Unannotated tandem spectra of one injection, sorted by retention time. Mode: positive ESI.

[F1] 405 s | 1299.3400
[430.0927, 5%]
[371.1062, 5%]
[363.0336, 3%]
[361.0343, 15%]
[360.0351, 18%]
[359.0338, 19%]
[358.0716, 10%]
[357.0685, 28%]
[356.0699, 22%]
[355.0703, 29%]
[332.8737, 4%]
[303.0212, 4%]
[302.0619, 5%]
[301.0640, 16%]
[300.0658, 14%]
[299.0608, 32%]
[287.0108, 7%]
[286.0146, 14%]
[285.0131, 21%]
[239.0969, 6%]
[225.0452, 14%]
[223.0653, 4%]
[167.0555, 26%]
[114.0749, 5%]
[93.0548, 6%]
[92.0568, 4%]
[91.0574, 100%]
[73.0469, 27%]

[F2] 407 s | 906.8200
[226.9512, 100%]
[209.2314, 7%]
[158.9640, 58%]
[135.1288, 7%]
[102.9198, 7%]
[90.9774, 40%]

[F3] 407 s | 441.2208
[374.2425, 23%]
[373.2321, 71%]
[328.2348, 17%]
[327.2262, 97%]
[265.9411, 4%]
[158.9654, 10%]
[120.9679, 4%]
[90.9766, 100%]
[73.0291, 4%]

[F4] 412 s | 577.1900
[374.2430, 26%]
[373.2324, 100%]
[328.2339, 21%]
[327.2255, 67%]
[164.9225, 24%]
[158.9648, 8%]
[90.9775, 60%]

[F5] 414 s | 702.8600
[362.9330, 7%]
[294.9372, 11%]
[227.9588, 3%]
[226.9514, 100%]
[184.0752, 3%]
[158.9640, 71%]
[90.9766, 76%]

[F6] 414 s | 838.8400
[521.4038, 4%]
[362.9315, 8%]
[294.9412, 14%]
[226.9514, 100%]
[158.9639, 56%]
[103.0598, 4%]
[90.9767, 52%]
[73.0288, 4%]
[71.0030, 3%]
[62.9168, 3%]

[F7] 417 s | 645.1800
[604.3032, 8%]
[532.1113, 8%]
[526.0256, 7%]
[374.2415, 31%]
[373.2316, 100%]
[328.2327, 13%]
[327.2268, 87%]
[263.9060, 7%]
[262.2547, 14%]
[217.8240, 6%]
[164.9219, 13%]
[142.9397, 8%]
[90.9766, 77%]

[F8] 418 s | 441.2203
[374.2423, 17%]
[373.2323, 72%]
[328.2298, 27%]
[327.2261, 100%]
[205.8482, 3%]
[158.9653, 8%]
[122.8767, 3%]
[90.9766, 98%]
[73.0291, 4%]
[59.0611, 8%]

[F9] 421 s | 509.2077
[374.2374, 11%]
[373.2327, 60%]
[328.2354, 24%]
[327.2263, 100%]
[158.9653, 6%]
[112.0929, 4%]
[91.9503, 3%]
[90.9765, 77%]
[73.0289, 4%]
[57.0705, 3%]
[55.9457, 4%]
[51.8988, 3%]

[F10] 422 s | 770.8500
[442.8120, 2%]
[362.9333, 11%]
[294.9382, 13%]
[264.2715, 3%]
[227.9573, 2%]
[226.9514, 100%]
[206.9135, 2%]
[198.0924, 9%]
[184.0733, 25%]
[158.9640, 67%]
[90.9766, 60%]
[86.0970, 4%]

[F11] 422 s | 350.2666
[350.2668, 100%]
[311.2013, 6%]
[311.1299, 18%]
[305.2679, 28%]
[304.2602, 68%]
[283.0924, 5%]
[207.1757, 5%]
[201.2400, 4%]
[192.8222, 4%]
[158.9662, 5%]
[135.1674, 4%]
[90.9769, 4%]

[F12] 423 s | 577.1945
[500.7922, 6%]
[374.2408, 21%]
[373.2326, 93%]
[328.2357, 30%]
[327.2270, 100%]
[311.2726, 6%]
[229.1557, 6%]
[164.9242, 8%]
[158.9653, 7%]
[126.1271, 6%]
[90.9767, 87%]

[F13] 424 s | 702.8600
[362.9330, 8%]
[294.9378, 10%]
[227.9566, 3%]
[226.9513, 100%]
[226.9312, 6%]
[158.9640, 64%]
[90.9766, 69%]

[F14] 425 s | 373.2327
[373.2355, 23%]
[328.2292, 21%]
[327.2264, 96%]
[158.9653, 3%]
[90.9766, 100%]

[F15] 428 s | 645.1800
[459.4232, 9%]
[374.2410, 23%]
[373.2318, 100%]
[328.2332, 12%]
[327.2256, 70%]
[263.2026, 6%]
[90.9766, 69%]

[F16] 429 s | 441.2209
[374.2376, 10%]
[373.2323, 77%]
[328.2359, 23%]
[327.2263, 90%]
[288.9097, 3%]
[158.9664, 15%]
[121.0659, 3%]
[90.9766, 100%]
[59.0612, 8%]

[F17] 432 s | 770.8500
[467.4691, 2%]
[362.9319, 11%]
[333.8610, 2%]
[294.9427, 12%]
[227.9576, 4%]
[226.9513, 100%]
[184.0737, 20%]
[158.9640, 61%]
[90.9766, 65%]

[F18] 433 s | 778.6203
[778.6216, 26%]
[667.4233, 4%]
[418.6714, 3%]
[275.0385, 3%]
[203.0587, 3%]
[184.0733, 100%]
[154.8227, 3%]
[153.1602, 3%]
[146.9832, 5%]
[125.0006, 4%]
[112.0706, 3%]
[103.9013, 3%]
[96.8779, 3%]
[86.0970, 7%]
[81.9745, 3%]
[59.0498, 3%]
[58.0683, 3%]

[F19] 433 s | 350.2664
[350.2663, 100%]
[334.8750, 7%]
[311.9101, 7%]
[311.1261, 20%]
[305.2675, 31%]
[304.2605, 72%]
[205.8899, 5%]
[136.0573, 5%]
[108.0368, 5%]
[90.9772, 8%]
[56.9360, 4%]
[55.0054, 5%]

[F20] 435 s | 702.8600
[650.7499, 2%]
[607.3955, 3%]
[551.3336, 3%]
[495.2761, 9%]
[362.9332, 9%]
[294.9424, 10%]
[227.9571, 3%]
[226.9512, 100%]
[226.9307, 6%]
[226.9052, 2%]
[184.0751, 2%]
[158.9638, 69%]
[90.9765, 74%]

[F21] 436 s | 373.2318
[373.2355, 19%]
[328.2303, 24%]
[327.2257, 90%]
[246.1738, 3%]
[174.2212, 3%]
[141.0241, 3%]
[128.0997, 3%]
[103.0768, 3%]
[90.9765, 100%]

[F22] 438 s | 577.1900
[523.8823, 5%]
[374.2422, 27%]
[373.2328, 100%]
[328.2353, 27%]
[327.2264, 74%]
[310.3092, 5%]
[266.2852, 13%]
[226.9536, 6%]
[91.0043, 5%]
[90.9764, 65%]

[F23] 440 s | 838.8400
[660.3744, 3%]
[362.9322, 13%]
[294.9430, 16%]
[227.9556, 3%]
[226.9511, 100%]
[226.9310, 6%]
[158.9639, 76%]
[145.0448, 2%]
[90.9765, 86%]
[73.0290, 6%]

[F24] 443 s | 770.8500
[430.9202, 4%]
[362.9313, 9%]
[294.9371, 15%]
[226.9511, 100%]
[184.0732, 15%]
[158.9639, 60%]
[90.9765, 56%]
[86.0974, 2%]

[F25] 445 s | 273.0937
[273.0937, 100%]
[269.1213, 1%]
[256.2664, 1%]
[233.0785, 1%]
[150.1023, 4%]
[118.9721, 1%]
[97.0653, 1%]
[88.8606, 1%]
[69.0706, 1%]
[60.0051, 1%]
[50.0052, 1%]

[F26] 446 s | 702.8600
[362.9331, 6%]
[294.9378, 14%]
[227.9562, 4%]
[226.9512, 100%]
[226.9301, 6%]
[158.9638, 72%]
[90.9765, 76%]

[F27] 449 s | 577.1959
[374.2433, 26%]
[373.2321, 100%]
[328.2329, 11%]
[327.2325, 76%]
[215.9895, 6%]
[158.9656, 8%]
[140.9579, 4%]
[131.9327, 5%]
[90.9765, 67%]

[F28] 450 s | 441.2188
[374.2418, 24%]
[373.2319, 91%]
[328.2358, 20%]
[327.2324, 88%]
[158.9652, 9%]
[90.9766, 100%]
[89.0604, 4%]
[82.9932, 4%]
[82.0854, 4%]
[63.0689, 3%]
[59.0611, 21%]

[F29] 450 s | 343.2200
[343.2215, 100%]
[299.2004, 21%]
[205.9545, 4%]
[201.2208, 5%]
[109.9271, 4%]
[107.9672, 9%]
[90.9774, 22%]
[89.0603, 4%]
[76.9836, 4%]
[68.9863, 4%]
[50.9806, 3%]

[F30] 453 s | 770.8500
[666.3221, 2%]
[430.9217, 2%]
[362.9319, 11%]
[294.9377, 13%]
[264.2705, 3%]
[251.2603, 2%]
[250.2567, 11%]
[236.2389, 5%]
[227.9579, 3%]
[226.9512, 100%]
[226.9312, 6%]
[184.0760, 22%]
[158.9639, 62%]
[90.9765, 63%]
[86.0968, 2%]

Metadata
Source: Homo sapiens
MS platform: Q Exactive
Study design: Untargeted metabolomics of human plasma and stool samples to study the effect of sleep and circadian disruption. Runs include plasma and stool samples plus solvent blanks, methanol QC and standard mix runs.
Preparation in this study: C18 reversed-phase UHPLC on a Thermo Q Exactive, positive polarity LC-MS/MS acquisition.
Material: blood plasma
Method: C18 RP-UHPLC, positive mode, Q Exactive
Dataset: ONR HumanStudy
Repository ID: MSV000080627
